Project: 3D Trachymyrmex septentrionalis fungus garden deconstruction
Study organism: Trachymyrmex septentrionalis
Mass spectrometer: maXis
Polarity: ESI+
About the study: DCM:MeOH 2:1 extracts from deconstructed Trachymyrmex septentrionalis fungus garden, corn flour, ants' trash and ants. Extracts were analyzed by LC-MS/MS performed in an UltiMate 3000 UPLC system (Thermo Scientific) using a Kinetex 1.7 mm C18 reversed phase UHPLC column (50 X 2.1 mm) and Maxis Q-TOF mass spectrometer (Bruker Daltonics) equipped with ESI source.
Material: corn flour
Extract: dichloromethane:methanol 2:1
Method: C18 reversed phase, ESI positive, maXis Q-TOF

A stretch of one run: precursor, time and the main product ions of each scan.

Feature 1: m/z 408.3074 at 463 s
idx|mz|Abundance
1|250.180|100
2|150.089|36
3|206.155|30
4|164.105|27
5|178.123|21
6|248.160|21
7|251.184|21
8|136.075|19
9|108.044|14
10|192.142|13
11|266.171|12
12|151.098|12
13|122.060|12
14|179.120|10
15|137.083|8
16|127.115|8
17|406.361|7
18|222.183|7
19|338.223|6
20|175.162|6
21|95.089|6
22|236.168|5

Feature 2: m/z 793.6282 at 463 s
idx|mz|Abundance
1|250.176|100
2|221.176|37
3|266.175|29
4|362.310|15
5|236.164|12
6|206.146|11
7|251.183|10
8|164.110|9
9|165.109|9
10|222.171|9
11|220.166|8
12|192.137|8
13|140.071|7
14|437.186|7
15|184.076|7
16|252.189|6
17|222.190|6
18|791.505|6
19|150.087|6
20|250.126|6
21|495.270|6
22|314.216|5

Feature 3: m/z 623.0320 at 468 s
idx|mz|Abundance
1|540.007|100
2|623.033|98
3|477.989|36
4|558.016|32
5|393.970|25
6|455.987|24
7|475.993|23
8|413.975|16
9|415.972|16
10|541.011|13
11|331.954|11
12|351.960|8
13|289.944|6
14|457.984|6
15|395.968|5
16|478.986|5
17|353.956|5
18|311.947|4
19|559.020|4
20|269.938|4

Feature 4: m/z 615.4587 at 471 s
idx|mz|Abundance
1|615.457|100
2|597.448|73
3|319.224|47
4|598.448|29
5|613.443|23
6|335.218|12
7|320.228|8
8|599.461|5
9|319.186|4
10|301.212|4
11|302.220|4
12|310.313|3

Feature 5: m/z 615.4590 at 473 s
idx|mz|Abundance
1|615.457|100
2|597.444|69
3|319.226|62
4|613.444|39
5|598.448|30
6|335.217|23
7|320.226|21
8|321.228|10
9|121.101|9
10|599.451|9
11|109.105|9
12|147.121|8
13|160.125|8
14|233.011|7
15|233.150|7
16|336.213|7
17|596.737|7
18|334.212|7
19|301.205|7
20|262.249|7
21|463.269|7
22|569.211|7

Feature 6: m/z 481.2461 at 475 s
idx|mz|Abundance
1|481.246|100
2|425.184|20
3|275.080|8
4|235.050|5
5|283.262|4
6|183.059|4
7|124.089|4
8|341.200|4
9|192.105|4
10|396.986|4
11|253.073|3
12|324.813|3
13|394.244|3
14|327.831|3
15|437.805|3
16|355.220|3
17|394.431|3
18|425.271|3
19|226.216|3

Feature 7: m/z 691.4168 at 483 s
idx|mz|Abundance
1|691.423|100
2|689.506|11
3|689.396|6
4|393.263|4
5|393.290|4
6|467.017|4
7|467.231|4
8|576.510|4
9|597.491|3
10|687.474|3
11|219.177|3
12|373.197|3
13|688.504|3
14|221.145|3
15|309.173|3
16|377.245|3
17|553.167|3
18|655.637|3
19|273.045|3
20|636.438|3
21|179.065|3
22|379.302|3

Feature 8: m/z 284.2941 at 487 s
idx|mz|Abundance
1|284.293|100
2|282.282|23
3|255.125|11
4|270.144|11
5|265.277|9
6|240.293|7
7|264.263|6
8|149.133|6
9|243.086|6
10|244.120|6
11|237.232|5
12|241.078|5
13|106.077|5
14|97.103|5
15|158.108|5
16|237.166|5
17|110.109|5

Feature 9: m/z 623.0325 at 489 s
idx|mz|Abundance
1|540.006|100
2|623.032|94
3|477.989|37
4|558.016|33
5|475.992|22
6|393.971|21
7|455.989|21
8|413.976|17
9|415.973|15
10|331.952|12
11|351.958|10
12|541.005|9
13|620.704|9
14|289.944|8
15|457.981|7
16|478.988|5
17|290.924|5
18|559.019|5
19|287.946|5
20|269.939|5
21|395.963|4
22|333.949|4

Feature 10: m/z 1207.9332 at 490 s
idx|mz|Abundance
1|615.459|100
2|616.465|40
3|613.445|29
4|617.472|18
5|614.450|13
6|618.471|5

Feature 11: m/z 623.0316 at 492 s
idx|mz|Abundance
1|623.033|100
2|540.007|88
3|477.990|36
4|558.018|30
5|475.994|18
6|455.988|17
7|393.971|17
8|415.973|12
9|541.010|10
10|413.977|10
11|331.953|9
12|351.961|7
13|289.944|5
14|457.983|5
15|478.990|5
16|290.927|4
17|269.937|4
18|353.955|4
19|329.959|4
20|287.948|4
21|373.962|4

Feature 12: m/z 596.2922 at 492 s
idx|mz|Abundance
1|596.292|100
2|593.677|33
3|592.676|10
4|594.680|9
5|497.279|6
6|498.279|2
7|441.215|2

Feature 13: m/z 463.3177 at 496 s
idx|mz|Abundance
1|463.318|100
2|217.157|11
3|181.085|7
4|179.189|6
5|140.070|6
6|120.088|6
7|321.121|5
8|137.100|5
9|201.049|5
10|239.090|5
11|302.205|5
12|123.049|5
13|109.101|5
14|175.072|5
15|190.117|5
16|394.282|4
17|425.279|4
18|179.036|4
19|239.153|4
20|351.151|4
21|375.182|4
22|233.135|4

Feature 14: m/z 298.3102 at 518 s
idx|mz|Abundance
1|298.308|100
2|296.286|12
3|135.116|7
4|131.086|6
5|167.139|6
6|189.159|5
7|201.116|5
8|253.133|4
9|282.283|4
10|158.192|4
11|109.077|4

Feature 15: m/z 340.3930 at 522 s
idx|mz|Abundance
1|340.393|100
2|338.341|16
3|298.304|1

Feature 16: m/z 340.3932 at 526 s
idx|mz|Abundance
1|340.393|100
2|338.342|31
3|135.115|1

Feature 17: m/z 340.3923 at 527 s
idx|mz|Abundance
1|340.393|100
2|338.342|42
3|102.093|2
4|103.097|2

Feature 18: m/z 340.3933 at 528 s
idx|mz|Abundance
1|340.393|100
2|338.342|19
3|109.103|2
4|130.131|1
5|212.200|1
6|111.115|1
7|95.091|1
8|157.107|1
9|111.086|1
10|149.137|1
11|321.312|1

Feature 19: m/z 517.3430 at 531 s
idx|mz|Abundance
1|363.170|100
2|307.109|89
3|251.046|76
4|308.113|20
5|364.176|19
6|419.235|14
7|253.042|8
8|252.048|7
9|309.108|5
10|365.170|4

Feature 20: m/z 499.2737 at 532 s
idx|mz|Abundance
1|499.274|100
2|300.322|40
3|496.500|14
4|497.404|10
5|282.317|10
6|455.348|10
7|496.535|9
8|301.324|9
9|457.357|8
10|300.287|7
11|497.543|7
12|237.186|7
13|439.388|7
14|451.352|7
15|134.019|7
16|180.099|7
17|168.134|6
18|177.127|6
19|497.284|6
20|171.019|6
21|181.086|6
22|298.277|6

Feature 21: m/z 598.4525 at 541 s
idx|mz|Abundance
1|598.449|100
2|317.211|55
3|595.682|54
4|594.680|29
5|318.214|20
6|321.240|14
7|312.328|13
8|319.226|11
9|596.696|10
10|596.617|9
11|356.385|9
12|596.446|8
13|124.084|7
14|357.383|7
15|260.243|7
16|282.248|7
17|123.119|6
18|274.204|6
19|109.066|6
20|127.116|6
21|235.131|5
22|354.415|5

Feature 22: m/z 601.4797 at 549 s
idx|mz|Abundance
1|601.479|100
2|319.224|20
3|321.241|4
4|320.229|4
5|599.469|2

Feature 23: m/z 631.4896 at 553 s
idx|mz|Abundance
1|631.490|100
2|319.222|16
3|375.257|6
4|629.438|6
5|313.278|6
6|355.067|6
7|326.386|5
8|278.097|5
9|468.360|5
10|179.186|5
11|261.061|5
12|320.218|5
13|268.267|5
14|165.173|5
15|573.317|5
16|629.563|4
17|569.492|4
18|212.100|4
19|143.073|4
20|571.475|4
21|223.068|4
22|628.470|4

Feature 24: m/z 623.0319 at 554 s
idx|mz|Abundance
1|540.006|100
2|623.033|88
3|477.991|43
4|558.016|29
5|620.707|27
6|341.206|27
7|393.972|26
8|475.993|25
9|455.988|23
10|413.978|19
11|331.955|13
12|541.009|13
13|415.974|12
14|351.959|12
15|353.955|6
16|327.227|5
17|269.938|5
18|287.947|5
19|311.945|5
20|290.926|5
21|478.989|4
22|457.982|4

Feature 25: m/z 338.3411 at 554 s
idx|mz|Abundance
1|338.340|100
2|320.328|7
3|121.103|6
4|96.086|5
5|336.197|5
6|180.185|5
7|172.114|4
8|110.094|3
9|196.208|3
10|164.156|3
11|196.064|3
12|262.213|2
13|97.100|2
14|237.118|2
15|291.153|2
16|198.202|2
17|236.125|2
18|165.057|2
19|179.106|2
20|280.266|2
21|114.017|2
22|259.194|2

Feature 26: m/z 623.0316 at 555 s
idx|mz|Abundance
1|540.006|100
2|623.032|94
3|477.990|44
4|558.016|37
5|620.706|31
6|455.988|27
7|393.972|25
8|475.995|24
9|415.971|16
10|413.981|14
11|541.008|13
12|331.954|13
13|457.986|9
14|351.960|8
15|559.023|6
16|353.952|6
17|349.964|5
18|333.948|5
19|391.979|5
20|289.944|5
21|291.940|5
22|292.922|5

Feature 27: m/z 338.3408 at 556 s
idx|mz|Abundance
1|338.340|100
2|322.343|7
3|96.084|6
4|98.097|6
5|252.265|4
6|121.104|4
7|320.326|4
8|97.048|4
9|135.116|4
10|323.360|3
11|201.158|3
12|180.172|3
13|336.231|3
14|336.344|3
15|97.106|3
16|173.031|3
17|238.251|3
18|254.136|3
19|281.105|3
20|137.124|3
21|280.125|3
22|268.294|3

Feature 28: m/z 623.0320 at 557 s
idx|mz|Abundance
1|540.006|100
2|623.030|91
3|477.987|43
4|558.014|34
5|620.704|26
6|393.970|25
7|475.992|23
8|455.987|23
9|415.973|14
10|413.976|14
11|541.007|13
12|331.953|13
13|351.960|9
14|289.943|7
15|457.985|6
16|373.962|6
17|291.939|6
18|329.957|6
19|204.973|6
20|287.948|5
21|311.948|5
22|395.969|5

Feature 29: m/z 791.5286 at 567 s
idx|mz|Abundance
1|791.528|100
2|535.285|12
3|511.285|11
4|536.289|8
5|615.507|7
6|599.467|7
7|219.177|6
8|512.294|6
9|558.486|3
10|559.492|3
11|343.217|3
12|219.135|3
13|244.154|3
14|313.292|3
15|333.219|3
16|140.115|3
17|137.135|2
18|537.281|2
19|339.297|2
20|484.293|2
21|622.461|2
22|437.361|2

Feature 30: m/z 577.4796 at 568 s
idx|mz|Abundance
1|577.477|100
2|321.241|28
3|322.240|7
4|277.215|5
5|295.221|5
6|270.315|3
7|575.459|3
8|284.329|3
9|296.329|3
10|282.312|2
11|352.399|2
12|296.228|2
13|279.228|2
14|111.124|2
15|179.143|2
16|107.091|2
17|145.101|2
18|160.120|2
19|267.282|2
20|268.297|2
21|574.508|1
22|327.375|1
